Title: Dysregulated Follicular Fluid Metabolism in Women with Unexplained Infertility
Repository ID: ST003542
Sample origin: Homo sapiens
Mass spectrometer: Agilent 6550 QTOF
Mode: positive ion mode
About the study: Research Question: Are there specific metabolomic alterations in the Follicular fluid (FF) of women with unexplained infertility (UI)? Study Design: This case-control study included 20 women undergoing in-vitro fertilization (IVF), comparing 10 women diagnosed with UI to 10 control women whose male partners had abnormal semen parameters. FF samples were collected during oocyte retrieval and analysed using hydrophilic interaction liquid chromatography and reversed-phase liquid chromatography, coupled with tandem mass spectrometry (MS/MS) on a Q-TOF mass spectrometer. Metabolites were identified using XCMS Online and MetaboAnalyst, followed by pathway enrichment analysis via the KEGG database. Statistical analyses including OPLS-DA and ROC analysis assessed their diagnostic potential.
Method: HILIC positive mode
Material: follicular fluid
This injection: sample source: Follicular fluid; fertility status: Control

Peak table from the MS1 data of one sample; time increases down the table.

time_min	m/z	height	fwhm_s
3.87	451.2204	3.6e3	66
3.87	419.1925	3.5e3	69
3.87	166.0956	3.3e3	47
3.87	419.3118	3.2e3	63
3.87	246.0773	3.2e3	57
3.87	272.2557	3.0e3	92
3.87	601.3510	2.8e3	27
3.87	512.4985	2.7e3	95
3.92	166.0710	1.0e4	36
3.92	212.0939	8.6e3	84
3.92	333.1064	7.1e3	66
3.92	230.2456	7.1e3	101
3.92	340.2458	6.6e3	39
3.92	302.2296	5.5e3	36
3.92	140.0803	4.9e3	76
3.92	455.1150	4.5e3	42
3.92	476.2489	4.0e3	107
3.92	326.1748	3.3e3	86
3.92	417.2135	3.3e3	59
3.92	419.2281	3.0e3	72
3.92	353.1915	3.0e3	62
3.92	276.0862	3.0e3	40
3.92	480.2454	2.6e3	38
3.92	393.2135	2.5e3	59
3.92	283.1906	2.5e3	29
3.97	295.1297	9.5e3	81
3.97	366.1668	8.1e3	77
3.97	242.1269	6.4e3	112
3.97	168.1114	5.6e3	97
3.97	437.1997	4.9e3	88
3.97	355.2809	4.8e3	100
3.97	302.3027	4.6e3	119
3.97	198.1220	4.5e3	92
3.97	209.1378	4.3e3	107
3.97	275.2733	3.6e3	119
3.97	255.1428	3.4e3	54
3.97	435.2273	3.1e3	62
3.97	553.3822	3.1e3	71
3.97	361.0916	3.0e3	19
3.97	262.2371	2.8e3	38
3.97	141.1009	2.7e3	30
3.97	269.1589	2.6e3	26
4.02	283.1300	1.0e4	88
4.02	290.2666	8.4e3	116
4.02	300.2122	6.0e3	21
4.02	485.2857	5.8e3	95
4.02	434.2380	4.3e3	78
4.02	344.2145	3.7e3	93
4.02	369.2185	3.6e3	71
4.02	515.3172	3.4e3	71
4.02	294.1897	3.2e3	97
4.02	291.1337	3.0e3	69
4.02	466.2710	2.8e3	47
4.02	299.2161	2.7e3	68
4.02	133.0760	2.7e3	89
4.07	312.2092	6.3e3	53
4.07	762.6437	6.2e3	40
4.07	127.0851	4.7e3	107
4.07	169.0957	3.3e3	82
4.07	791.6801	3.0e3	21
4.07	359.2318	3.0e3	78
4.17	779.5961	5.8e3	24
4.17	839.6875	5.6e3	24
4.17	821.6398	5.3e3	18
4.17	772.6171	4.2e3	24
4.17	358.2522	3.2e3	31
4.22	825.6726	8.2e3	18
4.22	823.6538	5.9e3	31
4.22	841.7055	4.3e3	18
4.22	139.0490	4.1e3	12
4.22	981.7174	4.0e3	12
4.22	678.5523	3.7e3	17
4.22	479.2981	3.7e3	60
4.22	792.5728	3.4e3	27
4.27	755.5972	9.2e3	24
4.27	839.6302	7.7e3	24
4.27	795.5870	5.8e3	21
4.27	743.5958	5.4e3	15
4.32	715.5680	5.3e3	17
4.32	798.5912	4.6e3	17
4.37	723.5308	8.6e3	33
4.37	776.5519	6.9e3	15
4.37	124.9983	6.6e3	30
4.37	685.5575	5.3e3	12
4.37	778.5654	4.5e3	12
4.42	748.5203	1.1e4	15
4.42	727.5093	5.7e3	12
4.42	756.5468	3.3e3	18
4.46	428.1082	1.1e4	12
4.46	796.5195	9.0e3	47
4.46	647.5054	7.6e3	15
4.46	627.5280	5.8e3	12
4.46	824.5477	5.2e3	27
4.46	820.5173	5.2e3	33
4.46	822.5297	4.4e3	27
4.46	798.5309	3.9e3	33
4.46	701.4064	3.9e3	33
4.46	848.5472	3.8e3	30
4.46	427.2750	3.1e3	30
4.52	592.4637	1.0e4	16
4.52	285.0975	9.7e3	15
4.52	552.3953	8.8e3	19
4.52	608.3048	8.1e3	16
4.52	142.0638	6.9e3	19
4.52	716.5159	6.6e3	12
4.52	493.2776	6.6e3	15
4.52	855.4092	5.6e3	27
4.52	594.4781	5.2e3	12
4.52	738.3943	5.1e3	15
4.52	603.5232	4.9e3	21
4.52	575.4877	3.9e3	34
4.52	553.3758	3.7e3	13
4.52	383.2409	2.7e3	18
4.57	742.4707	1.1e4	16
4.57	538.3801	9.8e3	19
4.57	527.3378	7.0e3	69
4.57	564.4333	6.4e3	16
4.57	536.3613	6.2e3	12
4.57	590.4481	6.1e3	13
4.57	716.4087	5.3e3	33
4.61	503.2498	1.1e4	13
4.61	548.3092	9.9e3	19
4.61	538.4159	6.8e3	15
4.61	528.3394	6.2e3	13
4.61	536.4012	5.6e3	13
4.73	574.3143	8.2e3	29
4.73	476.3083	7.4e3	64
4.77	592.2487	4.9e3	22
4.77	532.3330	3.5e3	16
4.84	453.1633	7.8e3	57
4.84	552.3508	6.6e3	87
4.84	386.2896	5.1e3	20
4.84	780.5352	3.6e3	13
4.89	440.2751	9.3e3	36
4.89	360.2677	7.8e3	47
4.89	423.1669	7.2e3	14
4.89	768.5798	6.0e3	46
4.89	396.0823	5.6e3	13
4.89	303.2469	5.2e3	39
4.89	595.5837	5.1e3	14
4.89	466.2804	4.9e3	33
4.89	441.2840	4.8e3	20
4.89	415.3096	4.6e3	34
4.89	343.2924	4.6e3	20
4.89	265.0481	4.5e3	14
4.89	796.6104	4.3e3	26
4.89	351.2041	3.9e3	127
4.89	209.1375	3.7e3	20
4.95	483.3038	1.1e4	49
4.95	540.3522	1.1e4	54
4.95	721.4975	9.8e3	44
4.95	349.0795	8.8e3	43
4.95	465.2834	8.4e3	120
4.95	251.0328	8.0e3	33
4.95	481.3138	7.7e3	41
4.95	473.2611	7.7e3	44
4.95	410.2723	7.5e3	46
4.95	299.2142	6.2e3	58
4.95	398.7588	5.5e3	43
4.95	230.2456	5.1e3	41
4.95	541.3622	5.1e3	44
4.95	168.1114	5.1e3	41
4.95	438.2790	5.0e3	27
4.95	361.2399	4.7e3	46
4.95	360.2336	4.3e3	39
4.95	533.3447	4.3e3	85
4.95	413.3304	4.3e3	46
4.95	198.1403	4.2e3	18
5.01	617.3241	1.1e4	37
5.01	346.2897	1.1e4	54
5.01	289.2321	1.0e4	47
5.01	338.3386	8.6e3	47
5.01	363.2380	7.7e3	47
5.01	538.3387	7.6e3	72
5.01	417.3258	7.3e3	54
5.01	581.3753	6.6e3	93
5.01	595.3883	6.4e3	72
5.01	320.7120	6.1e3	47
5.01	425.2789	5.9e3	50
5.01	273.2371	5.8e3	36
5.01	124.0854	5.5e3	47
5.01	472.3677	5.3e3	61
5.01	411.3142	5.2e3	39
5.01	307.1659	5.0e3	47
5.01	539.3483	4.9e3	43
5.01	225.1686	4.7e3	41
5.01	488.3571	4.5e3	173
5.01	453.7954	4.5e3	33
5.01	300.2025	4.5e3	41
5.01	184.1062	4.5e3	44
5.01	342.2943	4.5e3	47
5.01	555.3542	4.4e3	33
5.01	377.2529	4.2e3	40
5.01	623.3906	4.2e3	62
5.01	665.4450	4.2e3	41
5.01	278.0434	4.1e3	14
5.01	287.2529	4.1e3	34
5.01	503.3155	4.0e3	22
5.01	396.7594	3.9e3	34
5.01	593.3736	3.9e3	46
